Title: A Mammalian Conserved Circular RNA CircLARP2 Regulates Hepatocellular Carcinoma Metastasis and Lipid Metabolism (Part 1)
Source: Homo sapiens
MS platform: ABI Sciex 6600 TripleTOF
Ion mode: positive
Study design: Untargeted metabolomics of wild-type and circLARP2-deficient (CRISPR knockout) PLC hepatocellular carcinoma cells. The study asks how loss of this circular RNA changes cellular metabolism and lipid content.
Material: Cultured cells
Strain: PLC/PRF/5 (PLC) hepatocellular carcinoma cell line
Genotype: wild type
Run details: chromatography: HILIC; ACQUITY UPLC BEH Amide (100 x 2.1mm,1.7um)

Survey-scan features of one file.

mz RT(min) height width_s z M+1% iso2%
478.323 2.97 4.6e3 3 - - -
294.098 2.97 3.6e3 7 - - -
339.341 2.97 3.3e3 23 - - -
334.292 2.97 2.9e3 5 - - -
226.079 2.97 2.6e3 7 - - -
606.445 2.98 8.2e3 3 1 31 -
342.260 2.98 6.9e3 4 1 30 -
608.457 2.98 4.9e3 5 1 49 -
647.506 2.98 4.7e3 4 1 40 -
145.074 2.98 4.3e3 15 - - -
345.147 2.98 2.5e3 3 - - -
206.081 2.99 1.1e4 7 - - -
116.044 2.99 1.1e4 5 - - -
319.133 2.99 4.2e3 8 - - -
318.296 2.99 3.7e3 4 - - -
338.340 3.00 1.1e4 22 - - -
159.050 3.00 9.6e3 5 - - -
260.122 3.00 5.6e3 8 - - -
220.106 3.00 4.7e3 18 - - -
318.300 3.00 4.2e3 5 - - -
298.094 3.00 4.1e3 26 - - -
452.311 3.01 1.7e4 4 1 24 4
166.071 3.01 1.1e4 8 - - -
102.127 3.01 7.8e3 3 - - -
261.126 3.01 5.8e3 5 1 19 -
578.414 3.01 4.9e3 4 1 36 -
576.394 3.01 4.7e3 4 - - -
218.092 3.01 4.6e3 19 - - -
555.387 3.01 3.4e3 4 - - -
236.076 3.01 3.1e3 11 - - -
316.281 3.01 3.1e3 3 - - -
303.085 3.01 2.5e3 6 1 32 -
520.505 3.02 6.5e3 13 - - -
596.365 3.02 3.3e3 4 1 29 -
598.383 3.02 3.3e3 8 1 31 -
333.143 3.02 3.2e3 3 - - -
719.563 3.03 1.1e4 7 1 43 22
717.548 3.03 9.5e3 4 1 52 -
521.507 3.03 3.7e3 7 - - -
331.202 3.05 1.9e4 4 1 21 -
